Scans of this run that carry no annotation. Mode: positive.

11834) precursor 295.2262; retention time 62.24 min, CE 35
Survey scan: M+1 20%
135.1402, 2 / 171.0226, 3 / 211.1213, 2 / 241.2581, 3 / 259.1347, 3 / 277.1966, 100

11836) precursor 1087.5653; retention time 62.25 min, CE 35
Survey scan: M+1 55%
683.7162, 32 / 700.5486, 13 / 947.9713, 100 / 1060.8860, 9

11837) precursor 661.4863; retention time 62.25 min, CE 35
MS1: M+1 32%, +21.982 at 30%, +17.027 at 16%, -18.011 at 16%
270.9721, 66 / 419.2949, 35 / 469.1976, 44 / 499.0125, 52 / 502.4533, 52 / 518.2725, 36 / 575.0291, 41 / 597.7823, 65 / 600.5266, 52 / 607.4500, 44 / 620.9668, 33 / 625.2266, 48 / 626.2049, 55 / 643.2699, 100

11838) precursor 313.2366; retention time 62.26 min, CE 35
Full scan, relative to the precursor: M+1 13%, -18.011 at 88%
232.8209, 4 / 277.1477, 7 / 295.1861, 100

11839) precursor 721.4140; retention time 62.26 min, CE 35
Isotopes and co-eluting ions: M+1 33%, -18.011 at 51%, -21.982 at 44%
251.9279, 29 / 326.3347, 25 / 369.3860, 34 / 390.3083, 35 / 391.2504, 100 / 599.6763, 32 / 600.5211, 37 / 642.5223, 62 / 675.6005, 47 / 689.7762, 67 / 696.5040, 40 / 700.0090, 57 / 703.1949, 65 / 712.6161, 56

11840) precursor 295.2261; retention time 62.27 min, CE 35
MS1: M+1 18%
170.9636, 2 / 211.0609, 3 / 241.2017, 2 / 259.2061, 4 / 277.1965, 100

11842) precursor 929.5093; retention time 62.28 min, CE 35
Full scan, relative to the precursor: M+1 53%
480.2948, 100 / 624.1260, 77 / 739.1497, 25

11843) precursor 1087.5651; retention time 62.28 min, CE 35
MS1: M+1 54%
445.7059, 27 / 565.1268, 61 / 803.5148, 50 / 1044.6748, 100

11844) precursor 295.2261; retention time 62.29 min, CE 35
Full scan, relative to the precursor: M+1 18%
211.0703, 2 / 241.1404, 3 / 249.1810, 2 / 259.2188, 4 / 277.2924, 100

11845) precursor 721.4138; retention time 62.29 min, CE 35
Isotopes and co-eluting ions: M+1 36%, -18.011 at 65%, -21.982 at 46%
251.2148, 8 / 374.3898, 38 / 389.3035, 43 / 390.4529, 40 / 412.0611, 35 / 494.2569, 50 / 618.3542, 14 / 619.4316, 100 / 625.5723, 29 / 656.6342, 36 / 672.4991, 21

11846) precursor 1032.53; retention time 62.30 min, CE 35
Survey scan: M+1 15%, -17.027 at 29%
295.9823, 12 / 299.3465, 71 / 327.9822, 19 / 354.2628, 9 / 552.0501, 52 / 878.7473, 100 / 1013.1254, 28 / 1020.0822, 49

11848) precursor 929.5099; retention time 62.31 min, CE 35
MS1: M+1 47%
345.9973, 14 / 579.3516, 18 / 598.5266, 31 / 826.6438, 46 / 855.7440, 48 / 907.1744, 100 / 912.9803, 26 / 918.0755, 41

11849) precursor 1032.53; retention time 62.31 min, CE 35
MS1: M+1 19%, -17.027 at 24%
691.2446, 34 / 785.1508, 100 / 808.2965, 35 / 914.9932, 69 / 1001.2042, 76 / 1004.6322, 49

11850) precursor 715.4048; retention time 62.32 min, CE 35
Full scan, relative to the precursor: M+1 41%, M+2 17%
225.1287, 4 / 348.6927, 4 / 349.3336, 18 / 365.6781, 5 / 367.1602, 36 / 384.4039, 18 / 385.1527, 100 / 386.1729, 9 / 556.1994, 4 / 557.0607, 12 / 558.0893, 15 / 642.3514, 5 / 678.4219, 5 / 696.3218, 6

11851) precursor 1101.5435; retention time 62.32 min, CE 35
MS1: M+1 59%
492.5105, 19 / 627.1981, 34 / 748.1201, 100 / 972.8905, 49

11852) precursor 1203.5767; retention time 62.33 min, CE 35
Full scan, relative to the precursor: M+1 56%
613.3971, 20 / 701.5211, 25 / 893.4608, 26 / 1030.5868, 12 / 1071.3273, 100 / 1091.8601, 26 / 1148.7502, 13

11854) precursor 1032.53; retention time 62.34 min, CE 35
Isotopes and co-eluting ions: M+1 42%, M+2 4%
279.9839, 17 / 666.4641, 100 / 790.5452, 10 / 823.2986, 29

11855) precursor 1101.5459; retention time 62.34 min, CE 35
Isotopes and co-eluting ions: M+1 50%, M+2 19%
570.0112, 100

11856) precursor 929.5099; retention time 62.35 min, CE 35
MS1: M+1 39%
345.0008, 18 / 627.5962, 18 / 738.0317, 19 / 835.3618, 7 / 876.5554, 100 / 910.7870, 54

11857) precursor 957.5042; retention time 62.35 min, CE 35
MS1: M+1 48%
557.7597, 22 / 639.2899, 45 / 689.4687, 33 / 693.6194, 47 / 849.8203, 17 / 883.3689, 43 / 894.0638, 70 / 897.7515, 100 / 900.0588, 9 / 941.4996, 17

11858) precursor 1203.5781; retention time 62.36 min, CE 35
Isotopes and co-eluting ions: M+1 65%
765.9490, 9 / 795.5419, 19 / 987.4709, 29 / 1091.7595, 100 / 1112.9092, 6 / 1181.2720, 13

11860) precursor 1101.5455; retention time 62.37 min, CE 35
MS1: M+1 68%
627.0214, 56 / 899.5442, 8 / 953.2576, 24 / 973.9990, 8 / 1009.0051, 100

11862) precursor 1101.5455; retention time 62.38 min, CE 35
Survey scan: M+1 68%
703.5711, 43 / 785.6231, 25 / 977.1720, 100 / 1047.2770, 15 / 1071.3938, 16 / 1084.8290, 17

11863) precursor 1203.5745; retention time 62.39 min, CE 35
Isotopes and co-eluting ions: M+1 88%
499.0138, 16 / 796.6554, 5 / 972.5686, 31 / 1071.6776, 31 / 1127.7783, 14 / 1137.3811, 100

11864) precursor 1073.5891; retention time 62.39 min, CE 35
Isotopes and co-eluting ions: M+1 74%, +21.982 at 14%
402.4580, 61 / 579.8383, 100 / 797.1819, 21 / 1011.7827, 95 / 1056.8428, 94

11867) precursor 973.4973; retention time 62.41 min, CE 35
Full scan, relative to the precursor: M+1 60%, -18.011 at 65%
453.3572, 14 / 467.7177, 22 / 489.2726, 15 / 631.3295, 12 / 774.7300, 61 / 793.5278, 7 / 811.1884, 17 / 857.7918, 41 / 915.0857, 17 / 937.6115, 22 / 941.9490, 19 / 946.8386, 79 / 951.8303, 37 / 956.6548, 100

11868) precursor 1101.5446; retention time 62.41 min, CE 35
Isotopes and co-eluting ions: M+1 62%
1016.1641, 11 / 1045.7334, 100

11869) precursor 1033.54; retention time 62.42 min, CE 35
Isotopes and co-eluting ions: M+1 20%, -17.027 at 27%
450.9579, 16 / 528.9805, 30 / 746.4044, 16 / 777.3043, 100 / 903.3777, 96 / 909.7750, 29 / 1031.2075, 58

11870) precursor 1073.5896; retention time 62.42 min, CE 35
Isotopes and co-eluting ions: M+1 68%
630.9227, 14 / 811.5929, 20 / 925.7268, 67 / 937.5802, 35 / 966.4969, 20 / 987.6818, 31 / 1029.4932, 100

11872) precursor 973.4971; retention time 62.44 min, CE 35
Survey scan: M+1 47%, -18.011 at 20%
437.8917, 100 / 595.5032, 80 / 613.2650, 69 / 627.6652, 32 / 792.8358, 56 / 876.5946, 48 / 879.4130, 96 / 923.5779, 78

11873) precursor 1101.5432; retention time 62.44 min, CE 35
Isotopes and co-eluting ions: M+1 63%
539.7252, 24 / 798.9213, 100 / 853.2810, 74 / 927.4701, 80

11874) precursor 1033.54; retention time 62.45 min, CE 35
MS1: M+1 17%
375.9741, 9 / 483.1902, 34 / 757.8461, 100

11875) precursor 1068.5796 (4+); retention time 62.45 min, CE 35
975.9146, 2 / 1186.7839, 3 / 1724.5822, 3 / 1861.2682, 17 / 1863.7714, 2 / 1929.3132, 3 / 1950.1794, 2 / 1973.5232, 19 / 1981.2458, 6 / 1983.3890, 4 / 1988.8616, 5 / 1993.5803, 100 / 1995.7233, 3 / 1996.4436, 23

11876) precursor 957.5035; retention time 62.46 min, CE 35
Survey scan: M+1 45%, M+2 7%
869.5684, 42 / 899.0004, 100 / 927.5247, 25 / 930.9442, 71

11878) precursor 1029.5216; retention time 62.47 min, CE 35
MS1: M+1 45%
581.4315, 26 / 643.0632, 94 / 698.3051, 8 / 741.1695, 12 / 809.7010, 6 / 883.0306, 100 / 894.6088, 26

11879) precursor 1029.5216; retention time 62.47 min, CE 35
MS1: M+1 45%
582.3375, 53 / 877.0306, 59 / 949.4335, 46 / 1012.1558, 100

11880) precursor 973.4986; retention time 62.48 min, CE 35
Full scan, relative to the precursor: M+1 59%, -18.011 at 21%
472.7996, 21 / 604.6240, 15 / 613.3340, 43 / 630.9684, 72 / 643.2801, 100 / 769.4042, 11 / 811.2853, 30 / 815.9864, 11

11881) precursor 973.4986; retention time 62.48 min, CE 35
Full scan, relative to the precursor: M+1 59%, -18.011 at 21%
315.3877, 25 / 436.9987, 30 / 455.5226, 12 / 473.3090, 18 / 613.3804, 29 / 614.2634, 30 / 630.6800, 100 / 650.2553, 43 / 759.5302, 14 / 807.1055, 29 / 812.1497, 67 / 888.0450, 82 / 916.0209, 26 / 955.5410, 29

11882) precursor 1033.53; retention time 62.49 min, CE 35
416.0949, 44 / 589.5162, 11 / 692.7288, 70 / 724.9052, 22 / 876.6980, 100 / 964.0466, 33 / 975.7061, 37 / 1015.6558, 18

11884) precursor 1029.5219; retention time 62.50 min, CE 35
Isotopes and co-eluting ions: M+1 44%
292.0843, 22 / 782.0554, 100 / 993.5435, 76

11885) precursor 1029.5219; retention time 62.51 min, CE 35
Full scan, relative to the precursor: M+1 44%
683.4225, 100 / 970.4036, 56

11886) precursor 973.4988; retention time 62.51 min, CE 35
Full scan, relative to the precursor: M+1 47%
438.3062, 36 / 473.4862, 24 / 614.4424, 24 / 696.5318, 15 / 743.1206, 6 / 747.4066, 37 / 783.3787, 64 / 791.6817, 11 / 812.1345, 100 / 858.5732, 6 / 910.3867, 34 / 937.9295, 19

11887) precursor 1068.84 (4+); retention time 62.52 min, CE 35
1375.3319, 15 / 1883.5145, 13 / 1927.9054, 15 / 1941.7507, 100 / 1950.7299, 48 / 1953.2366, 13 / 1954.0756, 46 / 1955.0707, 23 / 1974.8265, 39 / 1981.1990, 15 / 1989.5455, 14 / 1990.5232, 15 / 1995.3973, 74 / 1996.9602, 12

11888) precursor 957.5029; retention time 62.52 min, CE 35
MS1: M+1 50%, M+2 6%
671.6175, 14 / 876.7652, 65 / 899.8782, 100

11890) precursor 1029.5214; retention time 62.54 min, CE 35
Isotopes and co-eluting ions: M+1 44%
399.3212, 69 / 420.4447, 29 / 706.4703, 36 / 800.3083, 26 / 837.3627, 19 / 979.7395, 30 / 1011.8060, 10 / 1014.5851, 100

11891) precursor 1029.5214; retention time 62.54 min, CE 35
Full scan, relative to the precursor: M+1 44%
405.7255, 10 / 423.4059, 21 / 503.2987, 5 / 522.3917, 14 / 526.7184, 40 / 581.3053, 50 / 702.7449, 17 / 709.8612, 4 / 849.4362, 18 / 883.2156, 43 / 932.7161, 3 / 961.6887, 100 / 971.2573, 6 / 1012.2509, 17

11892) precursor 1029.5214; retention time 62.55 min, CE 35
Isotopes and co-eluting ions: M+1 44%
1013.8098, 53 / 1014.7756, 100

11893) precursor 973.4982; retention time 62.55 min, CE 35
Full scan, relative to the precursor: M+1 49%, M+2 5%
281.2248, 11 / 437.3264, 40 / 455.1740, 28 / 596.2233, 15 / 613.5305, 100 / 614.3704, 20 / 631.9803, 45 / 650.4007, 43 / 811.2045, 19 / 812.4667, 62 / 849.8173, 21 / 854.0921, 24 / 920.3380, 33 / 956.5703, 15

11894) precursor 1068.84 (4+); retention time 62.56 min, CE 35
1024.4464, 21 / 1743.1364, 25 / 1826.4430, 19 / 1875.9474, 24 / 1885.1715, 87 / 1947.8890, 18 / 1951.9681, 26 / 1957.9691, 44 / 1962.3395, 47 / 1968.0096, 67 / 1975.2719, 49 / 1986.1259, 25 / 1995.5582, 100 / 1996.3134, 52

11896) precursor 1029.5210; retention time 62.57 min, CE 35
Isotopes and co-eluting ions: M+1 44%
635.5388, 62 / 706.3352, 15 / 848.0074, 100 / 885.2274, 49 / 958.4054, 38 / 974.0920, 14 / 999.2322, 67

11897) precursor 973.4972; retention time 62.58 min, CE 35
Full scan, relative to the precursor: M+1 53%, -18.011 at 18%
303.2030, 24 / 439.3911, 88 / 456.8270, 11 / 457.4785, 15 / 487.1768, 31 / 535.5483, 19 / 613.1614, 43 / 631.5013, 23 / 812.2373, 23 / 828.5228, 19 / 859.1213, 100 / 872.8550, 44 / 877.3013, 16 / 957.2484, 40

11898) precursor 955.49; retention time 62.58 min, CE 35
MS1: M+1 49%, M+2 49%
453.3278, 17 / 461.2469, 12 / 559.5579, 30 / 617.6004, 17 / 696.5164, 16 / 806.3373, 17 / 829.5413, 35 / 889.1048, 16 / 892.5569, 10 / 911.9525, 100 / 933.5936, 31 / 936.1824, 43 / 937.8130, 24 / 939.9819, 17

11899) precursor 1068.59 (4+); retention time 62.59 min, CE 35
1905.6271, 13 / 1913.0302, 9 / 1924.2491, 11 / 1931.2238, 8 / 1940.3844, 9 / 1941.9813, 9 / 1955.9254, 50 / 1967.8538, 23 / 1972.2203, 30 / 1986.3420, 24 / 1990.8051, 41 / 1994.8092, 12 / 1996.0847, 17 / 1999.4817, 100

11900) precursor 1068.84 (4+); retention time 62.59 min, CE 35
1826.4720, 18 / 1876.1124, 33 / 1887.7645, 32 / 1905.2551, 16 / 1946.0881, 30 / 1952.6876, 32 / 1964.5568, 37 / 1970.1166, 61 / 1972.0837, 52 / 1978.5339, 44 / 1986.5607, 24 / 1989.1833, 100 / 1993.1417, 69 / 1997.6077, 84

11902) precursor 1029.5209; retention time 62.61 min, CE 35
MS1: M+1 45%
316.3353, 100 / 787.4584, 97 / 822.5531, 84 / 904.9172, 21 / 930.5804, 6 / 1013.5585, 39

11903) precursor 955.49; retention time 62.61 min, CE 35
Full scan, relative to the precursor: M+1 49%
453.2626, 28 / 471.5411, 100 / 483.8871, 8 / 603.2456, 16 / 629.4617, 91 / 642.5344, 8 / 769.2659, 44 / 785.1453, 50 / 897.3893, 37

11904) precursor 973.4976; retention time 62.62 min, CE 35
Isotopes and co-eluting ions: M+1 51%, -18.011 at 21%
349.1289, 27 / 482.9957, 22 / 596.3736, 14 / 613.4175, 47 / 615.3167, 24 / 632.2860, 23 / 644.4396, 47 / 705.4246, 26 / 732.9691, 18 / 812.0750, 100 / 813.5479, 28 / 848.7923, 89 / 938.6811, 33 / 957.7614, 22

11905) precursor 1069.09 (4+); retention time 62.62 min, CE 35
1089.7573, 9 / 1137.7777, 9 / 1374.8158, 10 / 1465.7872, 11 / 1871.3568, 19 / 1932.4310, 14 / 1971.9656, 13 / 1974.4915, 9 / 1976.3207, 100 / 1977.4840, 10 / 1981.1384, 19 / 1985.3395, 15 / 1995.9039, 29 / 1996.6512, 36

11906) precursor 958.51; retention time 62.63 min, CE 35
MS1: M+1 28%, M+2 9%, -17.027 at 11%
598.2767, 100 / 613.5344, 5 / 615.0374, 27 / 634.0154, 23 / 800.0772, 32 / 812.5410, 27 / 899.7964, 46 / 902.4767, 7

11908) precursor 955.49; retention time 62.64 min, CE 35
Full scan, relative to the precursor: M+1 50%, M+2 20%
337.4051, 47 / 445.0498, 34 / 487.5091, 53 / 527.2908, 21 / 529.7132, 10 / 539.6581, 78 / 617.4120, 18 / 623.2095, 8 / 629.0699, 23 / 824.0933, 32 / 857.9943, 44 / 919.0251, 100 / 937.0192, 22

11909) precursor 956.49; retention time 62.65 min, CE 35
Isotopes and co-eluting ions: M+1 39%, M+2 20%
742.5248, 100 / 792.9826, 17

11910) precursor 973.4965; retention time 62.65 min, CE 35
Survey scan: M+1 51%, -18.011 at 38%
428.4112, 22 / 457.2922, 56 / 473.3002, 50 / 552.4092, 31 / 631.9765, 51 / 678.3184, 71 / 687.4984, 36 / 813.6609, 39 / 929.6187, 26 / 932.3170, 35 / 936.4922, 50 / 945.2960, 85 / 951.3540, 100 / 956.9094, 40

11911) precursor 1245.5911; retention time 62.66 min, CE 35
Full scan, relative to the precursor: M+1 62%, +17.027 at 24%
649.5762, 100

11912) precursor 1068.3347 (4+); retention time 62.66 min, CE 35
1137.8872, 45 / 1186.7994, 50 / 1936.6946, 14 / 1941.7888, 21 / 1947.9294, 16 / 1953.2678, 100 / 1956.4806, 43 / 1961.6422, 19 / 1974.7379, 33 / 1976.1614, 14 / 1977.3958, 42 / 1988.8650, 41 / 1991.6095, 20 / 1996.5621, 15

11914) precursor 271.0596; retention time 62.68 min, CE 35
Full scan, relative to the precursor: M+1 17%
144.9436, 15 / 148.9581, 17 / 152.9211, 84 / 159.0086, 16 / 165.0096, 8 / 187.0159, 7 / 196.9763, 10 / 215.1128, 100 / 216.2592, 7 / 225.1972, 13 / 243.1657, 83 / 244.1918, 8 / 253.0444, 77 / 254.1595, 9

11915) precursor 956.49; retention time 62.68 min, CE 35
331.7405, 35 / 549.3944, 24 / 578.2101, 14 / 586.6746, 100 / 640.5667, 71 / 810.3385, 9 / 814.2429, 61 / 821.4688, 71 / 823.7202, 17 / 848.5255, 35 / 884.9999, 38 / 907.6945, 61 / 937.8880, 69

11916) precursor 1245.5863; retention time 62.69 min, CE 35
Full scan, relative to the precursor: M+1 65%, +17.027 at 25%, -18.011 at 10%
817.1999, 21 / 856.4469, 59 / 966.3618, 31 / 1036.9193, 14 / 1078.5900, 57 / 1085.1036, 17 / 1121.6716, 30 / 1174.8726, 100 / 1189.8477, 41

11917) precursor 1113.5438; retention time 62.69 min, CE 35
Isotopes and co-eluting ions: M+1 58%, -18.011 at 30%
796.4355, 100 / 925.3956, 90

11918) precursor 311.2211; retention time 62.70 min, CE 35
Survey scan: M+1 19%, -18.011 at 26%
223.0937, 4 / 235.1853, 3 / 253.1691, 4 / 275.2695, 16 / 293.2096, 100

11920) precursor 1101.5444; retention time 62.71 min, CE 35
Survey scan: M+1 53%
633.6675, 68 / 635.8228, 14 / 687.7258, 10 / 730.7414, 20 / 891.0079, 12 / 949.8846, 30 / 985.5132, 30 / 1019.0417, 100 / 1074.8691, 35 / 1079.6011, 9

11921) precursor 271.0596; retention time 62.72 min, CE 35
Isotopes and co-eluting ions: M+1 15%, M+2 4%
144.8907, 16 / 148.9651, 24 / 153.0122, 100 / 154.0207, 4 / 158.9566, 18 / 173.1316, 4 / 186.9304, 15 / 196.9302, 4 / 215.0606, 83 / 225.1822, 12 / 243.0228, 77 / 244.2023, 6 / 253.0979, 63 / 254.0475, 6

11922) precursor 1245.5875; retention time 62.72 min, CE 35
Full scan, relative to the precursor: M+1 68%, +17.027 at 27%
762.6705, 36 / 1047.8274, 16 / 1164.3448, 100

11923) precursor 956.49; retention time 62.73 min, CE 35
410.2344, 59 / 504.5303, 16 / 533.3430, 50 / 575.4695, 38 / 662.4594, 26 / 709.1265, 15 / 722.0965, 44 / 809.4973, 18 / 822.1366, 65 / 877.6736, 93 / 911.8964, 100

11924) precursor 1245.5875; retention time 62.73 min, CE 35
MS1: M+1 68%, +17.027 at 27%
622.4579, 100 / 919.5913, 10 / 1130.1062, 17

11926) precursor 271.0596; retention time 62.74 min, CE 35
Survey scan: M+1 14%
130.9144, 5 / 145.0314, 18 / 149.0073, 33 / 153.0443, 89 / 158.9636, 17 / 173.1309, 5 / 187.1212, 13 / 197.1552, 10 / 215.1001, 78 / 215.9519, 9 / 225.1879, 9 / 227.0566, 5 / 243.1111, 100 / 252.9973, 69

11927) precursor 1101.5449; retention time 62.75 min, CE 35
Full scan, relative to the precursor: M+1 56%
611.8087, 29 / 724.5126, 56 / 822.5518, 100 / 1001.2035, 53 / 1020.2480, 30 / 1083.8634, 33

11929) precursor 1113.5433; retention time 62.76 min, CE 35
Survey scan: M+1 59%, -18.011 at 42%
348.2714, 68 / 587.3978, 100 / 933.8232, 91 / 995.3152, 79 / 1051.2001, 100

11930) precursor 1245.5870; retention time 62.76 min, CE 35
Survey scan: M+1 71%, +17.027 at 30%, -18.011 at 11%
525.3239, 29 / 678.4176, 12 / 847.7635, 19 / 978.4924, 16 / 982.8196, 100 / 1021.2676, 14 / 1188.5287, 15

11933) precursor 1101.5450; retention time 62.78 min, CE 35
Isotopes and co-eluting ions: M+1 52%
588.9052, 5 / 642.9454, 9 / 703.1042, 8 / 831.2272, 52 / 853.4064, 6 / 858.6150, 67 / 870.8916, 19 / 882.4758, 21 / 898.2668, 35 / 913.5156, 31 / 1049.2753, 16 / 1071.0256, 64 / 1084.9025, 34 / 1086.1077, 100

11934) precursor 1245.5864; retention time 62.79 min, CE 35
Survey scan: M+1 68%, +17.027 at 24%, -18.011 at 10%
756.1348, 100 / 918.4376, 58 / 1131.1053, 100 / 1171.3691, 49

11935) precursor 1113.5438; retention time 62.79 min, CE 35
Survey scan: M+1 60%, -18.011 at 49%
431.4483, 14 / 459.7432, 28 / 495.1798, 20 / 523.4334, 50 / 567.1866, 47 / 876.4520, 19 / 942.0220, 100 / 983.7739, 40 / 998.5164, 16 / 1054.6132, 27 / 1057.0137, 33 / 1077.7290, 71 / 1095.6635, 55 / 1097.6346, 44

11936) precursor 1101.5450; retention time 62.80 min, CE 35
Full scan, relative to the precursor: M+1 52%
296.8269, 7 / 714.2360, 20 / 746.8389, 11 / 998.7605, 7 / 1037.0115, 100 / 1084.3093, 4

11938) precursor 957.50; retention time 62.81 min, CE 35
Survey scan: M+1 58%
317.3840, 14 / 421.2241, 10 / 456.9681, 16 / 579.2896, 19 / 594.2537, 12 / 597.4276, 100 / 615.2869, 41 / 811.6456, 10 / 856.3199, 23 / 861.6098, 6 / 883.2178, 6 / 897.6198, 19 / 898.3703, 13 / 935.4140, 13

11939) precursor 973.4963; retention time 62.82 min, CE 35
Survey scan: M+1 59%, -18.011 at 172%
329.1685, 9 / 611.7032, 20 / 614.0909, 50 / 631.2154, 64 / 662.1279, 56 / 684.9473, 35 / 703.3454, 63 / 707.9059, 15 / 885.6210, 18 / 906.6345, 25 / 907.2576, 100 / 942.3684, 15 / 954.0044, 23 / 954.7537, 31

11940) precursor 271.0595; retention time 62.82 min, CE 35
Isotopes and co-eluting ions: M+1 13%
148.8918, 12 / 149.9654, 33 / 153.0058, 62 / 153.9433, 44 / 160.1141, 9 / 188.0827, 9 / 198.0510, 9 / 214.9549, 12 / 216.1058, 100 / 217.0783, 11 / 243.0651, 11 / 244.1172, 84 / 254.1378, 55 / 255.1169, 23

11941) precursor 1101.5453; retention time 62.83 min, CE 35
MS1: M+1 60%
530.4537, 100 / 536.3235, 14 / 871.8868, 45 / 889.9092, 25 / 960.9758, 20 / 1086.7350, 25

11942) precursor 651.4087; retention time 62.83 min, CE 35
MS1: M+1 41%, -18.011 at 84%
190.9330, 32 / 351.2087, 41 / 361.9236, 16 / 363.2485, 34 / 381.1711, 67 / 424.7859, 25 / 443.1921, 17 / 447.9629, 33 / 534.5349, 44 / 537.7984, 24 / 545.5001, 52 / 591.3791, 25 / 597.5798, 23 / 633.4431, 100

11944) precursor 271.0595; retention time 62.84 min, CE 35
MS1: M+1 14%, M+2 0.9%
145.0064, 10 / 146.0253, 10 / 149.0008, 13 / 150.0801, 11 / 152.9185, 62 / 154.0116, 64 / 159.0709, 9 / 215.0350, 30 / 216.1154, 91 / 226.0867, 13 / 243.1930, 8 / 244.1534, 100 / 253.0860, 14 / 254.1333, 72

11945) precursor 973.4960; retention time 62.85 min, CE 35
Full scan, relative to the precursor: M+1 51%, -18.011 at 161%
395.1569, 10 / 437.2362, 45 / 613.4008, 70 / 630.7458, 29 / 649.2569, 15 / 676.4933, 31 / 757.2416, 16 / 810.7576, 4 / 837.9300, 28 / 838.8679, 10 / 936.6039, 25 / 937.7299, 100 / 955.5635, 20

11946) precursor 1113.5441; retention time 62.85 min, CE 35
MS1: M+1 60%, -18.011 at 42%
644.4453, 53 / 994.6853, 100

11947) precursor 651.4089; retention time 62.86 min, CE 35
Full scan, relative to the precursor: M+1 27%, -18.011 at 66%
396.2061, 39 / 505.7650, 62 / 563.4105, 31 / 605.1273, 35 / 619.5900, 75 / 633.3856, 100

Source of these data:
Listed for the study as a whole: food metagenome, blank sample
Mass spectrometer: LTQ-FT (Thermo Fisher Scientific)
Sample: organism: food metagenome; food: Pork hum
Title: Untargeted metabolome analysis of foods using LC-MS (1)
